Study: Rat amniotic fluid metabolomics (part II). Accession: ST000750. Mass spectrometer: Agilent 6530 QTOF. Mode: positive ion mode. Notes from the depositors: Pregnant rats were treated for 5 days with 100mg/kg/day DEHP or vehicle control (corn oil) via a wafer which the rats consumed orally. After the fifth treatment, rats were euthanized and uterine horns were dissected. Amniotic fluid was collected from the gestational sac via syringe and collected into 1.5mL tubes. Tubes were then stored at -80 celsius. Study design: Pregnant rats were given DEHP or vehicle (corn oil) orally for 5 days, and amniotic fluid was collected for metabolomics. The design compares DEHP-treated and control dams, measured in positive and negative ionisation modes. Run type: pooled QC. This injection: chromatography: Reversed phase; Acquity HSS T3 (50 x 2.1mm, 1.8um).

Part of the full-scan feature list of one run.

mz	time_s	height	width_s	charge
443.130	108	5.9e3	4	1
155.076	109	2.4e3	4	-
164.171	109	2.0e3	7	-
58.066	110	9.4e3	5	-
145.034	110	8.4e3	6	-
186.058	110	2.3e3	3	-
184.045	111	3.4e3	4	-
206.041	111	2.1e3	4	-
276.145	111	5.2e3	12	-
144.988	112	2.3e3	18	-
126.088	112	2.1e3	9	-
157.084	112	3.4e3	7	-
178.122	112	3.0e3	42	-
182.080	113	9.3e3	13	-
160.097	114	2.2e3	8	-
249.054	115	2.0e3	6	-
375.117	116	3.2e3	4	1
155.081	117	2.8e3	19	-
262.165	118	2.6e3	9	-
212.092	118	6.2e3	6	-
274.155	118	2.7e3	17	-
142.965	119	3.5e3	44	-
169.047	123	1.0e4	4	-
145.043	124	2.3e3	10	-
97.970	124	3.2e3	44	-
125.071	125	8.7e3	9	-
142.098	126	3.3e3	9	-
146.067	126	2.1e3	7	-
175.118	128	3.3e3	28	-
187.041	129	2.8e3	9	-
136.074	129	7.1e3	9	-
231.074	129	6.3e3	6	-
196.028	129	4.2e3	15	-
94.065	130	5.4e3	9	1
163.086	130	4.2e3	7	-
161.019	132	2.8e3	14	-
145.040	132	2.2e3	12	-
245.149	132	4.8e3	15	-
158.003	133	5.4e3	45	-
145.045	133	2.1e3	12	-
241.154	133	3.8e3	5	1
185.041	133	2.7e3	11	-
203.051	134	2.9e3	23	-
226.107	134	3.1e3	4	-
152.063	134	2.1e3	9	-
143.995	135	2.1e3	16	-
110.009	135	3.8e3	44	-
143.960	135	2.0e3	46	-
217.154	137	2.2e3	6	-
144.101	138	3.3e3	8	-
132.003	138	3.0e3	44	-
126.981	138	4.5e3	34	-
266.152	138	2.0e3	3	-
167.014	139	5.6e3	32	-
144.988	139	2.2e3	27	-
190.070	144	2.1e3	3	-
132.019	146	5.2e3	8	-
204.006	146	4.2e3	5	-
169.059	147	4.3e3	6	-
737.199	147	3.3e3	6	1
93.039	147	2.8e3	8	-
540.177	147	2.1e3	6	-
575.120	147	2.1e3	7	2
462.610	147	2.1e3	6	-
578.130	148	9.3e3	7	1
397.080	148	7.0e3	6	-
148.042	148	6.5e3	9	-
451.620	148	5.0e3	6	2
759.185	148	4.4e3	7	1
550.138	148	3.9e3	6	1
685.261	148	2.9e3	6	1
758.181	148	2.5e3	7	-
562.160	148	2.0e3	7	-
331.131	148	7.1e3	6	1
107.017	148	5.3e3	9	-
572.117	148	5.2e3	7	1
765.201	148	5.2e3	7	1
584.146	148	4.0e3	7	1
571.114	148	3.1e3	6	-
549.131	148	3.1e3	6	-
714.217	148	2.8e3	6	-
467.049	148	2.8e3	8	-
484.594	148	2.2e3	6	2
594.106	148	2.1e3	6	-
204.004	149	3.7e3	7	-
123.001	149	2.3e3	9	-
320.063	150	6.2e3	6	1
298.080	150	4.1e3	5	-
237.052	151	4.8e3	10	1
147.077	151	2.5e3	12	-
178.087	151	2.1e3	10	-
166.981	152	4.8e3	6	-
142.932	152	2.8e3	5	-
131.970	152	2.7e3	4	-
172.943	153	1.1e4	4	-
109.978	153	3.0e3	4	-
97.939	153	2.5e3	4	-
182.981	157	4.1e3	3	-
305.084	158	4.0e3	3	-
130.083	158	2.1e3	5	-
158.003	158	5.2e3	22	-
142.962	159	3.6e3	4	-
202.141	159	3.2e3	4	1
86.097	160	7.2e3	38	-
182.985	160	4.8e3	151	-
72.081	161	3.2e3	55	-
129.978	161	2.3e3	4	-
195.113	161	2.3e3	3	-
145.040	162	2.3e3	10	-
140.068	163	2.9e3	19	-
178.122	163	2.1e3	26	-
167.013	164	6.1e3	10	-
161.539	164	4.8e3	6	-
265.080	164	9.6e3	9	1
127.049	164	7.6e3	9	-
254.137	164	2.6e3	6	-
143.960	165	2.1e3	32	-
168.063	166	8.0e3	7	-
116.070	166	3.1e3	101	-
157.083	167	3.5e3	7	-
211.108	167	2.7e3	9	-
228.156	167	2.2e3	10	-
170.988	167	2.0e3	8	-
250.094	168	7.1e3	5	1
169.095	168	6.7e3	8	1
199.106	168	5.0e3	8	1
221.091	169	3.3e3	12	-
145.041	169	2.2e3	4	-
227.655	170	7.1e3	15	-
97.970	170	3.4e3	153	-
328.140	171	7.1e3	9	1
126.981	171	5.3e3	32	-
194.117	171	4.1e3	153	-
143.998	172	2.1e3	11	-
189.124	173	2.3e3	11	-
267.078	174	3.7e3	4	-
187.039	176	3.8e3	6	-
211.562	177	2.5e3	5	-
239.592	177	3.5e3	8	-
299.093	177	3.5e3	6	-
202.142	178	1.0e4	6	1
326.146	178	2.5e3	8	-
130.036	179	5.6e3	8	-
923.014	179	2.3e3	107	-
146.116	179	2.2e3	6	-
143.996	180	2.0e3	12	-
283.123	180	6.5e3	6	1
188.568	180	2.6e3	7	-
227.103	183	2.4e3	5	-
171.063	184	4.8e3	6	-
261.143	184	2.0e3	4	-
200.072	187	1.1e4	6	1
419.183	187	3.7e3	6	1
259.071	187	3.1e3	14	-
130.539	187	2.6e3	4	-
146.117	188	8.8e3	6	-
100.112	189	2.1e3	7	-
142.064	190	2.3e3	6	-
151.046	191	2.7e3	6	-
367.620	192	2.7e3	14	2
155.117	193	2.7e3	7	-
520.176	193	4.2e3	10	-
264.083	194	5.3e3	16	-
384.116	195	1.1e4	7	1
359.189	195	3.2e3	15	-
290.082	196	4.6e3	13	-
120.531	196	4.6e3	15	-
158.032	196	4.2e3	14	-
734.233	196	4.1e3	14	1
481.171	196	3.9e3	4	1
184.097	196	3.5e3	10	-
241.092	196	3.1e3	5	-
142.062	196	2.6e3	6	-
718.267	196	2.5e3	9	1
740.253	196	2.3e3	5	1
493.148	196	9.2e3	4	1
90.056	196	9.1e3	8	1
492.140	196	7.4e3	4	-
499.158	196	6.5e3	14	1
111.526	196	5.8e3	14	-
696.286	196	5.4e3	4	1
315.064	196	4.4e3	14	-
319.037	196	4.2e3	14	-
151.049	196	2.8e3	12	-
130.537	196	2.5e3	13	-
115.539	196	2.1e3	14	-
134.060	196	2.0e3	5	-
299.092	197	6.8e3	17	1
247.079	197	3.2e3	5	-
131.533	197	3.0e3	15	-
274.038	197	2.2e3	15	-
301.068	199	4.5e3	10	1
151.040	200	2.1e3	2	-
140.067	201	2.2e3	7	-
143.998	202	2.3e3	16	-
279.135	203	3.7e3	13	1
203.031	203	2.5e3	7	-
226.107	203	2.1e3	5	-
923.013	203	2.1e3	35	-
184.992	203	2.2e3	10	-
